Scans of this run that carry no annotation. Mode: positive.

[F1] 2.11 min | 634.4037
1) 100.0823/2
2) 116.0423/2
3) 124.9948/2
4) 141.0271/2
5) 156.1150/5
6) 168.0755/2
7) 210.1311/24
8) 211.1352/3
9) 223.0429/2
10) 225.0568/48
11) 226.0600/5
12) 232.1152/5
13) 250.1259/3
14) 262.1283/2
15) 268.1366/2
16) 280.1372/2
17) 312.1678/1
18) 350.1490/2
19) 352.1640/41
20) 353.1695/7
21) 380.1924/3
22) 395.2430/2
23) 479.2672/22
24) 480.2710/7
25) 507.2932/1
26) 537.3436/3
27) 632.3884/6
28) 634.4033/100

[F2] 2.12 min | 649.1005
1) 168.0789/2
2) 210.1331/2
3) 224.1493/4
4) 225.0558/4
5) 239.0727/5
6) 250.1286/4
7) 268.1426/2
8) 366.1787/5
9) 391.0317/4
10) 395.2419/3
11) 405.0473/5
12) 406.0560/3
13) 454.1024/61
14) 455.1055/11
15) 456.0997/18
16) 457.1043/5
17) 493.2838/4
18) 532.3655/8
19) 537.3491/7
20) 538.3474/3
21) 550.3773/8
22) 611.1254/100
23) 612.1267/32
24) 613.1240/42
25) 614.1295/10
26) 615.1267/5
27) 647.1026/9
28) 649.1046/8

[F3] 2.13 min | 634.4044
1) 124.9951/2
2) 156.1158/5
3) 157.0616/1
4) 168.0790/2
5) 210.1314/19
6) 211.1335/3
7) 223.0428/2
8) 225.0566/51
9) 226.0614/6
10) 232.1142/9
11) 250.1263/3
12) 262.1274/2
13) 280.1384/3
14) 312.1736/1
15) 350.1468/1
16) 352.1647/50
17) 353.1675/9
18) 354.1705/1
19) 377.2344/1
20) 380.1970/3
21) 479.2675/25
22) 480.2703/7
23) 481.2710/1
24) 632.3843/3
25) 634.4039/100

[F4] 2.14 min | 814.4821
1) 100.0821/12
2) 104.0415/39
3) 128.0812/18
4) 137.1090/14
5) 156.0788/66
6) 182.0432/8
7) 182.0971/38
8) 213.1418/39
9) 231.1550/10
10) 258.1927/92
11) 259.1974/11
12) 317.1196/10
13) 343.2524/11
14) 345.1193/36
15) 385.2976/63
16) 386.3027/23
17) 430.1755/76
18) 431.1776/24
19) 470.3588/16
20) 481.2497/10
21) 499.2577/11
22) 557.2780/100
23) 558.2824/33
24) 559.2751/12
25) 584.3135/12
26) 711.4182/9
27) 796.4725/12
28) 814.4811/49

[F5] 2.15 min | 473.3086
1) 93.0391/3
2) 105.0413/3
3) 109.0735/5
4) 133.0753/7
5) 137.0212/100
6) 138.0236/8
7) 151.0890/6
8) 156.1131/3
9) 413.2825/47
10) 414.2867/20
11) 415.2885/6

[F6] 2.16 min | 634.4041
1) 100.0833/2
2) 111.0167/2
3) 124.9941/1
4) 156.1153/6
5) 210.1305/20
6) 211.1357/3
7) 225.0567/53
8) 226.0597/5
9) 232.1140/6
10) 233.1154/2
11) 250.1271/3
12) 262.1266/2
13) 312.1689/1
14) 352.1643/49
15) 353.1683/9
16) 365.1955/2
17) 377.2374/1
18) 380.1945/3
19) 395.2436/1
20) 479.2699/26
21) 480.2730/10
22) 481.2748/1
23) 537.3488/1
24) 632.3805/2
25) 634.4034/100

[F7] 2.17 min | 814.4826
1) 104.0416/39
2) 128.0805/17
3) 137.1072/14
4) 156.0795/61
5) 182.0433/9
6) 182.0978/39
7) 213.1418/39
8) 231.1539/20
9) 258.1918/85
10) 259.1947/17
11) 343.2490/12
12) 345.1177/30
13) 385.2997/58
14) 386.3058/16
15) 430.1742/84
16) 431.1741/24
17) 470.3537/18
18) 481.2500/12
19) 499.2599/12
20) 557.2775/100
21) 558.2806/29
22) 559.2771/11
23) 566.3000/10
24) 584.3122/15
25) 711.4141/10
26) 712.4164/8
27) 796.4673/11
28) 814.4808/39

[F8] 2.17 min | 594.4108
1) 100.0823/2
2) 156.1165/2
3) 163.9313/5
4) 166.0096/4
5) 166.0652/2
6) 171.9841/7
7) 180.0256/4
8) 184.0231/10
9) 189.9993/2
10) 198.0404/15
11) 210.1313/100
12) 211.1352/18
13) 240.1431/2
14) 291.9850/2
15) 337.0193/3
16) 355.0326/5
17) 369.0493/5

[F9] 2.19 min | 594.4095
1) 100.0835/6
2) 153.9736/2
3) 163.9298/3
4) 166.0653/2
5) 171.9855/9
6) 180.0292/3
7) 184.0218/9
8) 198.0393/17
9) 210.1314/100
10) 211.1347/18
11) 212.1350/3
12) 337.0177/2
13) 351.0397/4
14) 355.0347/3
15) 369.0470/8
16) 370.0537/2

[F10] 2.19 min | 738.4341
1) 100.0823/1
2) 156.1161/2
3) 189.0342/3
4) 210.1328/9
5) 211.1330/3
6) 229.0321/21
7) 230.0307/2
8) 232.1130/3
9) 247.0382/1
10) 289.0981/1
11) 329.0904/39
12) 330.0926/7
13) 331.0938/2
14) 355.2499/1
15) 416.1966/1
16) 456.1939/27
17) 457.1975/5
18) 458.2000/1
19) 583.2428/1
20) 583.2994/23
21) 584.3005/6
22) 585.3081/1
23) 622.0268/3
24) 644.0109/2
25) 738.4322/100

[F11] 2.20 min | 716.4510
1) 100.0840/4
2) 133.0386/4
3) 156.1157/6
4) 161.0378/8
5) 189.0353/100
6) 190.0389/13
7) 289.0948/32
8) 290.0972/7
9) 416.2000/51
10) 417.2045/15
11) 418.2080/2

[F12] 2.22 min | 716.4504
1) 100.0826/4
2) 133.0391/3
3) 156.1146/6
4) 161.0379/10
5) 189.0349/100
6) 190.0388/14
7) 210.1316/2
8) 289.0948/31
9) 290.0971/5
10) 416.2003/46
11) 417.2040/10
12) 418.2051/2
13) 679.2022/3

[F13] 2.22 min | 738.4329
1) 100.0829/1
2) 182.1352/1
3) 189.0357/1
4) 210.1311/8
5) 211.1351/2
6) 229.0317/19
7) 230.0349/2
8) 232.1152/2
9) 329.0901/38
10) 330.0934/6
11) 331.0915/2
12) 355.2514/1
13) 378.2387/1
14) 456.1954/33
15) 457.1980/9
16) 458.0942/1
17) 458.1992/1
18) 469.2292/1
19) 583.2998/25
20) 584.3063/5
21) 585.3106/2
22) 622.0363/1
23) 644.0126/1
24) 736.4335/1
25) 738.4332/100

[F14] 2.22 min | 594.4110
1) 100.0825/4
2) 163.9297/3
3) 166.0105/2
4) 171.9850/7
5) 180.0261/5
6) 184.0229/5
7) 198.0395/16
8) 199.0423/3
9) 210.1314/100
10) 211.1349/15
11) 351.0364/3
12) 355.0319/5
13) 369.0486/7

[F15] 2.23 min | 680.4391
1) 141.0306/8
2) 156.1147/16
3) 168.0791/10
4) 178.0998/9
5) 196.0752/10
6) 210.1294/9
7) 211.0408/6
8) 243.0690/11
9) 250.1265/18
10) 251.1263/6
11) 262.1278/20
12) 268.1389/18
13) 338.1462/7
14) 370.1751/12
15) 395.2443/15
16) 437.3000/6
17) 465.2581/7
18) 534.3450/6
19) 537.3507/25
20) 550.3781/15
21) 551.3785/7
22) 607.3566/10
23) 608.3564/6
24) 634.4039/100
25) 635.4102/30
26) 636.4216/6
27) 648.3817/7
28) 680.4324/73

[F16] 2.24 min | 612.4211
1) 84.9971/7
2) 100.0829/30
3) 156.1160/9
4) 157.0627/6
5) 182.1339/3
6) 185.0609/8
7) 200.1457/21
8) 201.1488/2
9) 210.1309/100
10) 211.1339/12
11) 228.1427/32
12) 229.1461/5
13) 238.1263/3
14) 284.1716/3
15) 312.1686/16
16) 313.1745/4
17) 383.2838/2
18) 579.0945/4

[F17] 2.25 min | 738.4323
1) 100.0812/1
2) 156.1144/1
3) 182.1365/1
4) 189.0336/1
5) 210.1306/11
6) 211.1345/1
7) 229.0305/23
8) 230.0361/3
9) 232.1144/2
10) 289.0903/1
11) 329.0890/37
12) 330.0931/8
13) 331.1088/1
14) 377.2334/2
15) 438.1912/1
16) 456.1949/31
17) 457.1999/7
18) 532.3627/1
19) 583.2981/23
20) 584.3013/9
21) 585.3022/1
22) 736.4335/3
23) 738.4321/100

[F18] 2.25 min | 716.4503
1) 133.0392/4
2) 156.1154/5
3) 161.0383/9
4) 189.0350/100
5) 190.0386/12
6) 210.1327/3
7) 289.0947/37
8) 290.0987/5
9) 416.1998/48
10) 417.2027/13
11) 418.2059/4
12) 577.1678/2
13) 621.1582/4
14) 622.1647/2
15) 623.1578/3
16) 679.1989/12
17) 680.2020/4
18) 681.1992/6
19) 682.2048/3

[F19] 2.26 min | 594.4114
1) 100.0823/3
2) 171.9844/4
3) 180.0283/2
4) 184.0235/5
5) 189.9987/3
6) 198.0396/11
7) 199.0419/2
8) 210.1310/100
9) 211.1341/17
10) 240.1432/4
11) 369.0502/3

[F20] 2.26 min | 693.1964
1) 86.0651/11
2) 121.0745/37
3) 157.0555/26
4) 198.0396/100
5) 199.0411/12
6) 201.0142/10
7) 213.0525/17
8) 215.0672/82
9) 241.0464/11
10) 357.0952/34
11) 358.0950/11
12) 359.0906/12
13) 385.0919/26
14) 393.0719/25
15) 395.0706/19
16) 397.0916/29
17) 415.1048/52
18) 416.1063/11
19) 421.0678/18
20) 455.1353/19
21) 599.1740/56
22) 600.1763/18
23) 601.1730/26
24) 635.1525/59
25) 636.1551/20
26) 637.1512/44
27) 638.1530/13
28) 693.1962/16

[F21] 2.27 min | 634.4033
1) 100.0831/3
2) 114.0280/7
3) 124.9944/3
4) 141.0281/12
5) 156.1152/3
6) 168.0773/12
7) 196.0754/6
8) 210.1313/18
9) 211.1364/3
10) 225.0566/59
11) 226.0600/4
12) 228.1424/4
13) 232.1141/8
14) 238.1284/6
15) 250.1266/24
16) 251.1300/3
17) 268.1385/14
18) 352.1653/48
19) 353.1675/8
20) 395.2449/15
21) 479.2697/23
22) 480.2727/8
23) 519.3366/3
24) 532.3348/4
25) 537.3494/24
26) 538.3514/7
27) 632.3882/76
28) 634.4034/100

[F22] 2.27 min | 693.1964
1) 86.0650/12
2) 121.0751/47
3) 157.0548/35
4) 198.0396/100
5) 199.0423/12
6) 201.0145/14
7) 213.0500/14
8) 215.0676/90
9) 241.0484/12
10) 357.0943/42
11) 359.0906/12
12) 385.0917/31
13) 387.0867/11
14) 393.0738/33
15) 395.0708/18
16) 397.0923/40
17) 415.1050/54
18) 421.0676/20
19) 423.0668/12
20) 455.1365/20
21) 599.1741/71
22) 600.1782/17
23) 601.1720/27
24) 635.1507/77
25) 636.1561/21
26) 637.1508/53
27) 638.1541/14
28) 693.1932/17

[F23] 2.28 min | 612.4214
1) 84.9969/7
2) 100.0826/76
3) 101.0857/6
4) 114.0278/6
5) 146.0933/2
6) 156.1156/10
7) 157.0635/5
8) 182.1337/6
9) 185.0614/10
10) 200.1458/73
11) 201.1482/8
12) 210.1312/100
13) 211.1346/14
14) 228.1423/98
15) 229.1457/13
16) 238.1281/10
17) 240.1466/3
18) 284.1720/2
19) 301.2386/3
20) 312.1697/23
21) 313.1734/3
22) 383.2451/3
23) 383.2832/4
24) 405.2739/2
25) 579.0994/6

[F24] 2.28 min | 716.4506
1) 100.0821/3
2) 133.0405/4
3) 156.1172/7
4) 161.0364/8
5) 189.0352/100
6) 190.0373/10
7) 210.1308/7
8) 289.0938/33
9) 290.0977/6
10) 373.0872/3
11) 416.2008/47
12) 417.2047/11
13) 577.1662/9
14) 578.1686/5
15) 579.1671/5
16) 621.1577/32
17) 622.1627/9
18) 623.1526/10
19) 624.1540/2
20) 679.2014/68
21) 680.2043/24
22) 681.1998/25
23) 682.2009/10
24) 683.1988/4

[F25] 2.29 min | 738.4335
1) 156.1171/2
2) 210.1323/22
3) 211.1333/4
4) 229.0305/29
5) 230.0359/3
6) 232.1172/2
7) 262.1259/2
8) 329.0890/45
9) 330.0962/9
10) 331.0939/2
11) 348.0749/3
12) 355.2508/2
13) 356.2455/2
14) 362.1861/3
15) 456.1945/36
16) 457.1988/11
17) 469.2319/2
18) 583.2971/24
19) 584.3025/6
20) 585.3022/2
21) 622.0292/2
22) 644.0029/2
23) 736.4379/11
24) 738.4322/100

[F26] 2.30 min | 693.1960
1) 86.0649/10
2) 121.0746/40
3) 157.0554/25
4) 198.0396/100
5) 199.0432/11
6) 201.0143/11
7) 213.0514/11
8) 215.0672/77
9) 216.0707/10
10) 241.0485/9
11) 357.0946/32
12) 359.0922/11
13) 385.0914/26
14) 387.0883/9
15) 393.0724/27
16) 395.0712/15
17) 397.0928/32
18) 415.1038/45
19) 421.0691/17
20) 423.0669/10
21) 455.1371/14
22) 599.1761/47
23) 600.1772/16
24) 601.1727/21
25) 635.1528/56
26) 636.1552/18
27) 637.1507/45
28) 693.1955/14

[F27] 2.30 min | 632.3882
1) 100.0830/2
2) 114.0272/6
3) 141.0279/12
4) 168.0778/13
5) 178.0629/3
6) 196.0755/7
7) 200.1469/2
8) 210.1308/9
9) 225.0567/22
10) 228.1440/5
11) 232.1146/2
12) 238.1282/8
13) 250.1267/27
14) 251.1292/3
15) 268.1383/15
16) 269.1435/3
17) 352.1637/21
18) 353.1656/3
19) 395.2444/19
20) 396.2471/4
21) 437.2915/3
22) 479.2698/10
23) 480.2699/3
24) 519.3378/3
25) 532.3334/7
26) 537.3489/29
27) 538.3510/8
28) 632.3875/100

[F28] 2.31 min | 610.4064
1) 84.9971/3
2) 100.0827/77
3) 101.0865/4
4) 114.0278/5
5) 146.0942/2
6) 156.1158/4
7) 157.0633/3
8) 182.1335/5
9) 185.0619/6
10) 200.1457/82
11) 201.1494/9
12) 210.1309/50
13) 211.1341/6
14) 228.1428/100
15) 229.1462/14
16) 238.1277/13
17) 312.1691/13
18) 383.2453/3
19) 383.2848/3
20) 405.2666/2

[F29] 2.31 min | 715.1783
1) 156.1155/3
2) 161.0374/5
3) 189.0347/76
4) 190.0377/8
5) 210.1313/5
6) 289.0953/26
7) 290.0956/5
8) 373.0883/6
9) 407.0728/2
10) 416.2001/37
11) 417.2030/10
12) 475.1022/2
13) 577.1653/16
14) 578.1687/5
15) 579.1607/7
16) 580.1674/2
17) 621.1585/45
18) 622.1581/15
19) 623.1560/16
20) 624.1598/5
21) 657.1361/2
22) 677.1840/3
23) 679.2005/100
24) 680.2039/36
25) 681.1997/40
26) 682.2010/13
27) 683.2018/3
28) 715.1782/61

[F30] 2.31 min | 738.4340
1) 156.1152/3
2) 189.0353/2
3) 192.0827/5
4) 210.0963/2
5) 210.1313/25
6) 211.1364/6
7) 212.1391/2
8) 229.0307/29
9) 230.0324/4
10) 262.1301/2
11) 329.0902/36
12) 330.0944/8
13) 331.0923/2
14) 355.2538/2
15) 362.1915/3
16) 419.2488/3
17) 456.1932/28
18) 457.1958/10
19) 489.2927/3
20) 583.3000/21
21) 584.2985/11
22) 585.3063/2
23) 616.4032/2
24) 617.3984/2
25) 622.0327/2
26) 634.4044/2
27) 736.4421/18
28) 738.4329/100

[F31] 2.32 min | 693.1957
1) 86.0654/10
2) 121.0746/51
3) 157.0555/29
4) 180.0275/10
5) 198.0396/100
6) 199.0427/11
7) 201.0143/12
8) 213.0512/13
9) 215.0675/81
10) 216.0706/10
11) 357.0947/41
12) 359.0916/14
13) 385.0905/24
14) 387.0887/9
15) 393.0725/28
16) 395.0708/19
17) 397.0930/32
18) 415.1042/47
19) 421.0680/15
20) 423.0657/9
21) 455.1359/16
22) 599.1748/46
23) 600.1791/15
24) 601.1736/21
25) 635.1524/57
26) 636.1564/19
27) 637.1492/39
28) 693.1956/15

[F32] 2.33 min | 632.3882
1) 100.0831/3
2) 114.0276/7
3) 141.0275/12
4) 168.0776/13
5) 178.0637/4
6) 196.0754/8
7) 200.1451/3
8) 210.1315/5
9) 225.0563/15
10) 228.1423/4
11) 238.1278/10
12) 250.1266/29
13) 251.1287/3
14) 268.1387/17
15) 269.1419/2
16) 352.1644/15
17) 353.1660/3
18) 395.2449/20
19) 396.2466/5
20) 437.2929/3
21) 479.2683/8
22) 519.3384/3
23) 532.3362/6
24) 533.3364/2
25) 537.3488/27
26) 538.3511/9
27) 539.3555/2
28) 632.3881/100

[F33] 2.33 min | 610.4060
1) 84.9976/3
2) 100.0829/82
3) 101.0868/5
4) 114.0278/5
5) 156.1154/4
6) 157.0631/4
7) 182.1331/4
8) 185.0612/5
9) 200.1458/79
10) 201.1505/11
11) 210.1308/35
12) 211.1353/4
13) 228.1429/100
14) 229.1453/17
15) 238.1286/14
16) 239.1319/2
17) 312.1697/10
18) 383.2464/4
19) 383.2855/4
20) 405.2665/3

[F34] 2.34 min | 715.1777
1) 156.1146/3
2) 161.0384/5
3) 189.0349/44
4) 190.0384/4
5) 210.1336/4
6) 289.0949/17
7) 290.0988/3
8) 304.0988/2
9) 373.0838/7
10) 416.2018/22
11) 417.2021/5
12) 431.1104/3
13) 475.1026/6
14) 577.1661/19
15) 578.1691/6
16) 579.1658/9
17) 621.1580/41
18) 622.1607/14
19) 623.1561/19
20) 624.1568/5
21) 657.1345/2
22) 677.1798/9
23) 678.1905/2
24) 679.2007/100
25) 680.2031/40
26) 681.2003/41
27) 682.2037/11
28) 715.1777/65

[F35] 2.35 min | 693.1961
1) 121.0747/47
2) 157.0551/22
3) 173.0173/8
4) 180.0276/11
5) 193.0348/8
6) 198.0394/100
7) 199.0427/10
8) 201.0147/10
9) 213.0512/12
10) 215.0676/77
11) 241.0495/8
12) 357.0944/31
13) 359.0935/11
14) 385.0905/22
15) 393.0727/25
16) 395.0705/16
17) 397.0925/31
18) 415.1042/38
19) 416.1063/8
20) 421.0699/11
21) 455.1362/14
22) 599.1746/44
23) 600.1776/14
24) 601.1747/18
25) 635.1524/42
26) 636.1532/14
27) 637.1490/35
28) 693.1960/12

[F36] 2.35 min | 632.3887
1) 96.0140/2
2) 100.0827/2
3) 114.0280/9
4) 141.0281/13
5) 168.0779/15
6) 178.0643/3
7) 196.0751/8
8) 210.1315/7
9) 225.0568/14
10) 226.0598/2
11) 228.1424/3
12) 232.1153/2
13) 238.1283/8
14) 250.1269/26
15) 251.1316/4
16) 268.1388/19
17) 269.1411/3
18) 352.1644/13
19) 395.2439/17
20) 396.2477/4
21) 437.2932/3
22) 479.2693/9
23) 519.3362/3
24) 532.3337/7
25) 537.3491/28
26) 538.3500/9
27) 539.3564/2
28) 632.3882/100

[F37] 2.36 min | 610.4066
1) 84.9974/3
2) 100.0827/74
3) 101.0862/5
4) 114.0275/7
5) 156.1157/4
6) 157.0634/3
7) 182.1334/4
8) 185.0602/6
9) 200.1458/75
10) 201.1503/11
11) 210.1311/39
12) 211.1343/3
13) 228.1432/100
14) 229.1466/13
15) 238.1278/13
16) 284.1736/2
17) 312.1694/11
18) 383.2462/3
19) 383.2787/3
20) 405.2677/2

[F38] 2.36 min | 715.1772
1) 189.0355/25
2) 210.1307/9
3) 289.0955/10
4) 329.0973/3
5) 373.0893/7
6) 416.1978/15
7) 417.2029/3
8) 431.1131/4
9) 475.1032/14
10) 577.1716/12
11) 578.1722/6
12) 579.1645/6
13) 580.1685/3
14) 621.1594/38
15) 622.1584/15
16) 623.1517/15
17) 624.1583/7
18) 657.1322/3
19) 677.1857/19
20) 678.1880/7
21) 679.1994/100
22) 680.2020/27
23) 681.1981/36
24) 682.2036/10
25) 683.2028/3
26) 713.1645/3
27) 713.4526/3
28) 715.1760/51

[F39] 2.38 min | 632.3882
1) 100.0827/3
2) 114.0277/9
3) 141.0277/15
4) 168.0776/15
5) 178.0626/4
6) 196.0748/9
7) 200.1462/3
8) 210.1318/8
9) 225.0562/18
10) 228.1434/5
11) 232.1145/3
12) 238.1280/9
13) 250.1266/30
14) 251.1295/4
15) 268.1381/20
16) 269.1422/4
17) 295.1866/3
18) 352.1638/16
19) 353.1670/3
20) 395.2443/18
21) 396.2467/5
22) 437.2925/4
23) 479.2684/9
24) 519.3355/4
25) 532.3348/7
26) 537.3498/30
27) 538.3522/11
28) 632.3877/100

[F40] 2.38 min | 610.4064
1) 84.9965/4
2) 100.0827/83
3) 101.0861/6
4) 114.0274/5
5) 156.1150/4
6) 157.0633/4
7) 182.1344/4
8) 185.0609/6
9) 200.1458/80
10) 201.1500/10
11) 210.1309/37
12) 211.1369/3
13) 228.1429/100
14) 229.1449/11
15) 238.1277/14
16) 284.1728/3
17) 312.1682/14
18) 313.1726/2
19) 383.2467/3
20) 383.2827/3
21) 405.2653/4

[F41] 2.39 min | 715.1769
1) 189.0344/13
2) 210.1307/13
3) 289.0930/5
4) 304.0990/3
5) 373.0860/8
6) 416.2023/8
7) 431.1143/7
8) 475.1032/16
9) 476.1049/5
10) 477.1039/3
11) 577.1695/18
12) 578.1756/5
13) 579.1710/4
14) 580.1655/3
15) 621.1589/38
16) 622.1615/16
17) 623.1576/20
18) 624.1534/4
19) 625.1671/2
20) 677.1844/17
21) 678.1896/6
22) 679.1996/100
23) 680.2030/42
24) 681.1981/40
25) 682.2007/12
26) 683.1998/3
27) 713.1555/2
28) 715.1772/57

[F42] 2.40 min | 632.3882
1) 100.0829/2
2) 114.0272/8
3) 141.0282/14
4) 168.0781/18
5) 178.0629/4
6) 196.0757/8
7) 210.1322/8
8) 225.0566/21
9) 228.1423/5
10) 232.1142/3
11) 238.1282/11
12) 250.1268/32
13) 251.1305/4
14) 268.1378/20
15) 269.1410/4
16) 295.1882/2
17) 352.1646/19
18) 353.1672/2
19) 395.2453/20
20) 396.2469/5
21) 437.2939/3
22) 479.2692/10
23) 519.3395/3
24) 532.3333/7
25) 537.3496/32
26) 538.3511/10
27) 539.3547/2
28) 632.3883/100

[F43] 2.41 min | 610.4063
1) 84.9971/4
2) 100.0827/71
3) 101.0865/6
4) 114.0273/5
5) 146.0934/2
6) 156.1149/4
7) 157.0639/4
8) 182.1351/4
9) 185.0604/6
10) 200.1456/76
11) 201.1484/9
12) 210.1311/32
13) 211.1338/4
14) 228.1432/100
15) 229.1466/16
16) 238.1278/9
17) 312.1696/14
18) 383.2454/4
19) 383.2803/4
20) 405.2680/4

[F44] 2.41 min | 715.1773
1) 156.1146/3
2) 192.0812/2
3) 210.1308/13
4) 304.0991/4
5) 329.0930/3
6) 373.0800/5
7) 379.0792/2
8) 416.1990/5
9) 431.1088/5
10) 475.1041/12
11) 476.1068/2
12) 577.1674/16
13) 578.1705/9
14) 579.1656/4
15) 621.1565/37
16) 622.1606/19
17) 623.1564/17
18) 624.1522/5
19) 677.1879/14
20) 678.1910/6
21) 679.2012/100
22) 680.2047/38
23) 681.1996/44
24) 682.1998/13
25) 683.2059/4
26) 713.1575/2
27) 715.1784/61

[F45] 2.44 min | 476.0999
1) 184.0228/3
2) 234.0398/10
3) 252.0503/2
4) 308.0844/4
5) 404.1440/6
6) 412.0874/3
7) 440.1213/100
8) 441.1239/21
9) 442.1181/32
10) 443.1208/4

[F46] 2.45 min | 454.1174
1) 166.0106/33
2) 167.0135/4
3) 184.0224/100
4) 185.0253/10
5) 186.0186/5
6) 212.0561/33
7) 213.0589/3
8) 230.0674/3

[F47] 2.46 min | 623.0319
1) 125.9652/4
2) 269.9239/4
3) 287.9359/4
4) 289.9321/7
5) 290.9149/5
6) 291.9275/4
7) 309.9411/4
8) 329.9479/4
9) 331.9440/12
10) 351.9524/8
11) 353.9464/5
12) 373.9574/4
13) 393.9636/23
14) 395.9595/4
15) 413.9705/15
16) 415.9662/14
17) 455.9825/18
18) 457.9792/5
19) 475.9901/23
20) 477.9850/34
21) 478.9863/4
22) 540.0042/93
23) 541.0060/10
24) 558.0151/30
25) 559.0189/4
26) 623.0321/100

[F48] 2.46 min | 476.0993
1) 184.0216/3
2) 234.0402/9
3) 235.0485/3
4) 252.0511/4
5) 308.0824/5
6) 404.1439/7
7) 412.0906/3
8) 440.1218/100
9) 441.1247/24
10) 442.1191/35
11) 443.1231/4

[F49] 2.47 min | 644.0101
1) 100.0824/12
2) 115.0115/6
3) 196.0778/5
4) 210.1306/100
5) 211.1344/14
6) 394.1752/5
7) 440.1159/5
8) 602.0276/6
9) 609.2673/6
10) 641.2968/30
11) 642.3000/19
12) 644.0090/37

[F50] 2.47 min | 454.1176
1) 166.0106/32
2) 167.0132/4
3) 184.0225/100
4) 185.0258/10
5) 186.0199/3
6) 212.0564/28
7) 213.0609/4

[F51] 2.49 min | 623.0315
1) 269.9224/4
2) 287.9353/4
3) 289.9311/6
4) 290.9155/4
5) 331.9440/12
6) 333.9405/4
7) 351.9508/7
8) 373.9575/5
9) 393.9640/21
10) 395.9594/4
11) 413.9703/14
12) 415.9666/13
13) 455.9820/17
14) 457.9790/6
15) 475.9898/21
16) 477.9856/34
17) 478.9857/4
18) 540.0042/88
19) 541.0060/9
20) 558.0158/29
21) 623.0320/100

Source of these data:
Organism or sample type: Moorena bouillonii
Acquired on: impact HD
Study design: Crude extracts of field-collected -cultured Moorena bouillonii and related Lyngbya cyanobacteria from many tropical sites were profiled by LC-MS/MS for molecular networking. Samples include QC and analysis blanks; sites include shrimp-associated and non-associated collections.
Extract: dichloromethane-methanol (2:1)
Latitude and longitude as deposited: 5.90 N, 162.12 W
Shrimp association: shrimp
Material: cyanobacterial biomass
Setting: Palmyra Atoll
Project: Moorena bouillonii extracts
